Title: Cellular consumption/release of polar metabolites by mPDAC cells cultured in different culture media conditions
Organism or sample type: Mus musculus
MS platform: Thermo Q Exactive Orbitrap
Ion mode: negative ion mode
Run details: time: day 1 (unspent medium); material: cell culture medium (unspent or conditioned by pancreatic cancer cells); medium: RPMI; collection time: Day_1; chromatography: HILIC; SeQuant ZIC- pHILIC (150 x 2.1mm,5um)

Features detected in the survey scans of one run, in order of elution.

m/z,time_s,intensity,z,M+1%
277.933,258,2.0e4,-,-
662.390,258,1.9e4,-,-
396.868,258,1.8e4,-,-
145.052,258,1.7e4,-,-
104.004,260,2.3e4,-,-
412.095,261,1.8e4,-,-
212.004,262,6.3e4,-,-
115.004,262,3.9e4,-,-
115.034,262,3.8e4,-,-
126.954,262,3.6e4,-,-
357.104,262,3.2e4,-,-
175.026,262,3.1e4,-,-
255.994,262,2.6e4,-,-
76.971,263,1.4e5,-,-
134.974,263,2.6e4,-,-
540.835,263,2.2e4,-,-
94.978,265,3.9e4,-,-
177.042,265,2.2e4,-,-
378.035,266,1.7e4,-,-
122.968,268,7.7e4,-,-
326.190,268,2.0e4,-,-
299.916,268,1.8e4,-,-
204.068,269,1.8e5,1,12
159.536,269,3.3e4,-,-
281.110,271,6.6e4,-,-
420.858,271,2.1e4,-,-
312.174,271,1.9e4,-,-
144.050,272,2.1e5,-,-
188.067,272,4.1e4,-,-
136.992,272,2.7e4,-,-
428.841,272,1.8e4,-,-
376.860,272,1.7e4,-,-
188.037,273,2.2e4,-,-
355.069,273,2.0e4,-,-
76.971,274,1.2e5,-,-
115.004,274,3.7e4,-,-
485.137,274,3.6e4,-,-
179.036,274,3.2e4,-,-
181.102,275,1.5e5,-,-
865.177,275,2.0e4,-,-
